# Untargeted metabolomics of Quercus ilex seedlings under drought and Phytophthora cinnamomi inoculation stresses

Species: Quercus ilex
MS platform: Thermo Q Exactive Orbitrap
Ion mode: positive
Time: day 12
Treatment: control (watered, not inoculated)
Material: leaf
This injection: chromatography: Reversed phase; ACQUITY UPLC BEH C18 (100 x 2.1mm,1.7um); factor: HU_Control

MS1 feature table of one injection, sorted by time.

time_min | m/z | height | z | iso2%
1.80 | 137.0595 | 2.7e6 | - | -
1.80 | 394.1702 | 1.6e6 | 1 | -
1.81 | 116.9857 | 2.7e6 | - | -
1.83 | 141.9584 | 3.3e6 | - | -
1.83 | 159.9689 | 1.5e6 | - | -
1.84 | 305.0652 | 2.2e6 | 1 | 5
1.86 | 172.9767 | 8.0e6 | - | -
1.87 | 120.0806 | 1.1e7 | 1 | -
1.89 | 116.9857 | 2.7e6 | - | -
1.94 | 319.0996 | 1.6e6 | 1 | -
2.05 | 116.9857 | 2.9e6 | - | -
2.07 | 149.9608 | 8.0e6 | - | -
2.07 | 159.0129 | 3.8e6 | - | -
2.07 | 111.0231 | 1.6e6 | - | -
2.09 | 214.0892 | 2.4e6 | 1 | -
2.09 | 229.9270 | 2.4e6 | - | -
2.09 | 149.0023 | 1.8e6 | - | -
2.10 | 177.9556 | 2.2e6 | - | -
2.12 | 161.9693 | 1.6e6 | - | -
2.14 | 145.0857 | 4.1e6 | 1 | -
2.14 | 167.0675 | 2.7e6 | 1 | -
2.14 | 143.9588 | 1.4e6 | - | -
2.15 | 127.0751 | 1.7e6 | 1 | -
2.15 | 209.0806 | 2.1e6 | 1 | -
2.15 | 429.1361 | 1.5e6 | 1 | -
2.16 | 197.0807 | 3.4e6 | 1 | -
2.18 | 171.0285 | 2.0e6 | - | -
2.27 | 184.9852 | 1.6e6 | - | -
2.27 | 181.9869 | 4.6e6 | - | -
2.28 | 102.9701 | 2.6e6 | - | -
2.37 | 327.0706 | 2.1e6 | 1 | -
2.44 | 200.0915 | 6.0e6 | 1 | -
2.45 | 159.0843 | 2.5e6 | - | -
2.48 | 180.0628 | 6.7e6 | - | -
2.50 | 203.1388 | 1.8e6 | - | -
2.50 | 112.0755 | 1.7e6 | 1 | -
2.50 | 134.9962 | 2.3e6 | - | -
2.52 | 185.0417 | 2.3e6 | - | -
2.53 | 137.0595 | 2.3e6 | 1 | -
2.53 | 175.0363 | 3.0e6 | 1 | -
2.53 | 123.0438 | 2.6e6 | 1 | -
2.53 | 153.0544 | 2.2e6 | 1 | -
2.54 | 113.0595 | 4.6e6 | 1 | -
2.54 | 153.0519 | 2.3e6 | 1 | -
2.59 | 177.9920 | 2.1e6 | - | -
2.59 | 161.9810 | 1.7e6 | - | -
2.64 | 303.0860 | 4.9e6 | 1 | -
2.66 | 134.9962 | 2.5e6 | - | -
2.66 | 157.0832 | 1.4e6 | - | -
2.66 | 220.1177 | 8.4e6 | 1 | -
2.67 | 281.1064 | 3.5e6 | 1 | 4
2.67 | 104.9632 | 3.7e6 | - | -
2.74 | 134.9963 | 2.6e6 | - | -
2.76 | 437.1072 | 5.0e6 | 1 | 4
2.82 | 313.0550 | 4.7e6 | 1 | -
2.82 | 487.0840 | 3.4e6 | 1 | 5
2.82 | 465.1022 | 2.0e6 | 1 | -
2.82 | 482.1287 | 6.0e6 | 1 | 3
2.82 | 753.1653 | 1.8e6 | 1 | 11
2.82 | 447.0915 | 1.6e6 | 1 | -
2.82 | 770.1918 | 1.5e6 | 1 | 10
2.83 | 421.0759 | 2.0e6 | 1 | -
2.85 | 169.0493 | 3.7e6 | 1 | -
2.86 | 134.9963 | 3.0e6 | - | -
2.86 | 145.0857 | 5.3e6 | 1 | -
2.86 | 167.0675 | 3.1e6 | 1 | -
2.88 | 127.0752 | 2.2e6 | - | -
2.92 | 134.9963 | 3.0e6 | - | -
2.94 | 322.0917 | 1.8e6 | 1 | -
2.95 | 303.1047 | 3.6e6 | 1 | -
2.95 | 298.1493 | 1.7e6 | 1 | -
2.97 | 368.0971 | 2.0e6 | 1 | -
2.98 | 157.0833 | 4.3e6 | 1 | -
2.98 | 217.0969 | 1.5e6 | 1 | -
3.01 | 404.1546 | 3.8e6 | 1 | 4
3.01 | 332.1335 | 1.4e6 | 1 | -
3.02 | 440.1337 | 1.4e6 | 1 | -
3.03 | 102.1276 | 2.4e6 | 1 | -
3.04 | 421.1123 | 2.1e6 | 1 | -
3.05 | 601.1308 | 2.7e6 | 1 | 9
3.05 | 591.1489 | 2.0e6 | 1 | 7
3.05 | 289.0704 | 1.2e7 | 1 | 2
3.08 | 330.1179 | 1.9e6 | 1 | -
3.10 | 452.1180 | 2.3e6 | 1 | -
3.10 | 867.2117 | 2.0e6 | 1 | 18
3.10 | 283.0444 | 1.4e6 | 1 | -
3.10 | 457.0734 | 1.6e6 | 1 | -
3.11 | 465.1021 | 3.0e6 | 1 | -
3.12 | 134.9963 | 3.2e6 | - | -
3.12 | 115.0752 | 1.4e6 | - | -
3.12 | 367.1494 | 2.7e6 | 1 | -
3.12 | 127.9791 | 1.7e6 | - | -
3.14 | 272.1965 | 4.5e6 | 1 | -
3.14 | 146.0598 | 2.2e6 | - | -
3.14 | 159.0914 | 1.6e6 | - | -
3.14 | 385.1123 | 1.9e6 | 1 | -
3.15 | 231.1699 | 2.8e6 | 1 | -
3.15 | 407.0943 | 2.6e6 | 1 | -
3.16 | 134.9962 | 3.1e6 | - | -
3.16 | 402.1389 | 2.0e6 | 1 | -
